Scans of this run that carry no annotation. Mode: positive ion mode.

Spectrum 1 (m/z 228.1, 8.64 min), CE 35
Mass	I
175.1	29
193.1	65
209.1	6
210.3	25
211.1	100

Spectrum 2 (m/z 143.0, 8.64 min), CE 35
Mass	I
102.1	100
120.0	7
125.0	14

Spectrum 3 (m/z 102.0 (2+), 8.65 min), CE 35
Mass	I
60.0	7
81.6	100
90.5	8

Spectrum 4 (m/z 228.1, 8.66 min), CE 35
Mass	I
175.2	36
193.2	81
209.2	5
210.3	35
211.2	100

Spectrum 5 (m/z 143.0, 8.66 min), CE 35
Mass	I
101.9	100
120.0	7
125.0	14

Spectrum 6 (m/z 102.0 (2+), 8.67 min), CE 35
Mass	I
60.0	7
81.5	100
90.4	9

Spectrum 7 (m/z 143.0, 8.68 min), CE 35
Mass	I
102.1	100
120.0	7
124.3	4
125.1	11

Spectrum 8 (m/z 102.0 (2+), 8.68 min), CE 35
Mass	I
60.0	7
81.5	100
90.4	7

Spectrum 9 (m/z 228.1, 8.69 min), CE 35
Mass	I
175.2	39
193.2	85
210.2	30
211.2	100

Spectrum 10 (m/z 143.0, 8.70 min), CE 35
Mass	I
102.0	100
120.0	6
125.0	14

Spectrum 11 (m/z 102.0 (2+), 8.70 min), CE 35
Mass	I
60.0	7
81.5	100
90.5	9

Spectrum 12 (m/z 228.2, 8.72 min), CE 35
Mass	I
175.2	40
193.2	91
210.2	34
211.2	100

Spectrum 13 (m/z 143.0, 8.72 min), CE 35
Mass	I
102.0	100
120.0	7
125.0	12

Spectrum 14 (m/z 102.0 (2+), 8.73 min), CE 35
Mass	I
60.0	6
81.5	100
90.5	8

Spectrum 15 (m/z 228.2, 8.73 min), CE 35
Mass	I
175.2	47
193.2	100
210.3	39
211.2	100

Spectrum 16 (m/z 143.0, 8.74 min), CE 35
Mass	I
102.0	100
120.0	7
125.1	12

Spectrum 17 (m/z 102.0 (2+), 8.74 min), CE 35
Mass	I
60.0	7
81.5	100
90.4	7

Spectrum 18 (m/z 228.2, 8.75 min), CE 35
Mass	I
151.2	4
175.2	43
193.2	97
210.2	38
211.2	100

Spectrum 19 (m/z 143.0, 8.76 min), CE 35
Mass	I
102.0	100
120.0	7
125.0	12

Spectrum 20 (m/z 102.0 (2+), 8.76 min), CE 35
Mass	I
60.0	8
81.6	100
90.5	9

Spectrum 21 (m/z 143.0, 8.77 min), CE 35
Mass	I
98.0	4
102.0	100
120.0	6
125.1	13

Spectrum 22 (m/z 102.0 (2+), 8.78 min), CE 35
Mass	I
60.0	6
81.5	100
90.5	8

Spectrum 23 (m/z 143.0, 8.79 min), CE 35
Mass	I
102.0	100
120.0	6
125.1	14

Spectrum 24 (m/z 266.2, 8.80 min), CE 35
Mass	I
171.1	4
175.1	8
191.2	5
205.1	7
207.2	5
209.1	9
211.2	4
219.0	16
220.1	11
221.1	5
224.4	6
225.2	8
235.2	5
237.3	9
238.1	7
239.1	5
246.2	5
247.2	58
248.1	29
249.1	100
250.0	19
251.0	14

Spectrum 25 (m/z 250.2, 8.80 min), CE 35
Mass	I
101.1	18
115.2	18
117.0	37
173.1	92
174.3	19
175.2	57
176.2	14
189.3	35
191.2	16
193.2	28
203.3	14
204.2	20
205.1	26
207.2	14
208.9	100
221.1	31
222.2	18
223.1	66
227.1	17
231.2	84
232.2	76
233.1	70

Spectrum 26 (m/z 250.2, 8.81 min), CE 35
Mass	I
101.0	19
115.2	44
116.1	19
117.0	52
159.1	19
173.2	97
174.2	40
175.2	71
176.2	17
189.1	56
191.2	19
193.2	29
204.3	17
205.1	25
207.1	24
208.9	95
221.2	20
222.2	20
223.1	65
231.1	100
232.1	81
233.2	33

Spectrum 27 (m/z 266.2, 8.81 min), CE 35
Mass	I
171.1	8
175.0	6
205.0	10
207.2	9
209.2	13
210.2	7
219.1	19
220.2	7
223.2	8
224.1	10
225.1	13
229.2	6
235.1	5
236.1	7
237.1	12
238.2	9
246.2	8
247.2	53
248.2	31
249.1	100
250.1	16
251.0	22

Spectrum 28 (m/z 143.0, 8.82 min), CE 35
Mass	I
102.1	100
120.0	8
125.0	14

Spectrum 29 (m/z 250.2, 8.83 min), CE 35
Mass	I
101.1	21
115.1	33
117.0	63
133.2	12
159.2	15
173.0	100
174.2	25
175.1	62
176.1	17
189.2	22
193.1	28
204.1	13
205.1	22
207.1	23
208.1	12
209.1	55
221.1	17
222.1	11
222.9	32
231.3	61
232.2	48
233.1	18

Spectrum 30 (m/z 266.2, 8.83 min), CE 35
Mass	I
163.2	4
171.1	4
175.1	12
205.2	10
207.2	4
209.2	13
219.1	16
220.2	4
223.1	9
224.1	5
225.0	10
229.3	14
236.2	6
237.2	6
238.1	8
246.2	7
247.2	47
248.2	29
249.1	100
250.1	14
251.1	27
262.2	5

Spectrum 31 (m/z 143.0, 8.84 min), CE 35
Mass	I
102.1	100
120.0	7
125.1	14

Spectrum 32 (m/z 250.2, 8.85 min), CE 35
Mass	I
58.9	10
101.1	15
115.2	34
117.1	44
118.1	9
173.1	100
174.2	32
175.2	56
176.2	12
189.2	16
193.2	15
203.1	12
205.0	10
207.2	15
208.3	15
209.1	38
221.2	16
222.2	13
223.0	32
231.2	55
232.1	31
233.1	17

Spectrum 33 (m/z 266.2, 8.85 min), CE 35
Mass	I
137.1	5
171.0	7
175.0	7
189.1	5
205.1	6
207.2	5
209.2	10
210.2	5
219.0	17
223.2	6
224.2	6
225.1	10
235.1	6
236.3	8
237.2	10
238.3	12
246.2	7
247.2	54
248.2	35
249.1	100
250.1	16
251.1	23

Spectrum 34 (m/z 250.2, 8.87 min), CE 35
Mass	I
58.9	13
101.0	14
115.1	42
116.2	9
117.1	37
133.2	14
159.0	8
173.1	100
174.2	25
175.2	46
176.2	10
189.2	10
193.2	10
203.3	9
207.1	13
209.0	41
221.2	13
222.1	7
223.1	23
231.2	43
232.2	40
233.2	19

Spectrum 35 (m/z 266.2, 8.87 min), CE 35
Mass	I
171.0	5
175.0	9
189.3	4
205.1	9
209.3	7
210.2	6
219.0	19
220.1	9
222.2	5
223.2	5
225.2	14
229.2	7
237.1	8
246.1	9
247.2	41
248.2	26
249.1	100
250.0	18
251.0	23
257.8	5
262.1	6

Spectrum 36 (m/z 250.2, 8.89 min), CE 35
Mass	I
58.9	9
101.2	10
115.1	39
116.2	6
117.2	23
173.2	100
174.2	32
175.2	27
176.2	8
189.2	7
191.1	6
193.2	7
203.2	6
204.1	5
205.2	5
207.2	7
208.9	34
222.4	6
223.1	13
231.2	33
232.2	25
233.2	16

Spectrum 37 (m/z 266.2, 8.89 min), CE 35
Mass	I
175.1	9
191.2	4
195.2	6
205.0	10
209.2	8
210.2	7
219.2	8
220.2	5
223.2	4
224.4	4
225.2	11
229.2	7
235.2	6
237.2	5
238.2	10
247.1	48
248.2	23
249.1	100
250.0	24
251.0	18
262.2	4

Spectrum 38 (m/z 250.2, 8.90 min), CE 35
Mass	I
59.0	6
101.1	8
115.0	30
116.2	9
117.1	17
173.2	100
174.2	26
175.3	13
189.2	4
205.1	5
207.1	5
208.9	18
223.0	9
231.1	19
232.2	13
233.2	5

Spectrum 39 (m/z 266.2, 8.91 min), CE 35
Mass	I
175.1	8
189.0	4
205.1	8
207.1	7
209.2	6
210.2	5
219.0	16
220.1	8
222.0	5
223.2	5
224.3	5
225.1	8
236.3	4
237.2	6
238.1	7
247.2	48
248.1	22
249.1	100
250.0	13
251.0	22
262.3	4

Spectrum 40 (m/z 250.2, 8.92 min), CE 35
Mass	I
59.0	5
115.1	26
116.2	5
117.1	13
173.1	100
174.2	29
175.1	11
209.1	8
223.0	4
231.1	12
232.2	8
233.2	4

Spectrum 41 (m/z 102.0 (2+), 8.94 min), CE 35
Mass	I
60.0	7
81.5	100
90.5	7

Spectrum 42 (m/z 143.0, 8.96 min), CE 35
Mass	I
102.0	100
120.0	6
125.0	13

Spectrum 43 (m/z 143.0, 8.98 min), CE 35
Mass	I
102.0	100
120.0	7
125.0	13

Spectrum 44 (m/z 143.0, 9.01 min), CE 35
Mass	I
102.0	100
120.0	7
125.0	13

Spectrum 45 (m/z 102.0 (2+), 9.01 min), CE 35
Mass	I
60.0	8
81.6	100
90.5	8

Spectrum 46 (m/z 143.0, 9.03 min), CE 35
Mass	I
102.0	100
120.0	7
125.0	12

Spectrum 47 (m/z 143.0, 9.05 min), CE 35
Mass	I
102.0	100
120.0	7
125.0	13

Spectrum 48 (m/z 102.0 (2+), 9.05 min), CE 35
Mass	I
60.0	9
81.5	100
90.5	10

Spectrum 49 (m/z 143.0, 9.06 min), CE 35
Mass	I
98.0	4
102.1	100
120.0	8
125.0	13

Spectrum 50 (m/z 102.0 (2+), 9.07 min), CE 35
Mass	I
60.0	8
81.5	100
90.5	8

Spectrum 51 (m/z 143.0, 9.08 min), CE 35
Mass	I
102.0	100
120.0	6
125.0	12

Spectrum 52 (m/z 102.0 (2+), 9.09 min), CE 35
Mass	I
60.0	7
81.4	100
90.5	8

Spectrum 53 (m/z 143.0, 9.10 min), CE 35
Mass	I
102.0	100
120.0	6
125.0	11

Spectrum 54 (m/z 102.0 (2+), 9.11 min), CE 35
Mass	I
60.0	8
81.5	100
90.5	9

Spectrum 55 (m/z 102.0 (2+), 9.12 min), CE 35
Mass	I
60.0	9
81.5	100
90.5	8

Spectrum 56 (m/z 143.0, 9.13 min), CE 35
Mass	I
102.0	100
120.0	7
125.1	14

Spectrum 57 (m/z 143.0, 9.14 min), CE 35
Mass	I
102.1	100
120.0	6
125.0	13

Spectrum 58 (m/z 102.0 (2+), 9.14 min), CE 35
Mass	I
60.0	8
81.5	100
90.5	7

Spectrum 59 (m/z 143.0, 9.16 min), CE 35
Mass	I
102.0	100
120.0	7
125.1	14

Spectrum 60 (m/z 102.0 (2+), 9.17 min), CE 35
Mass	I
60.0	7
81.5	100
90.5	7
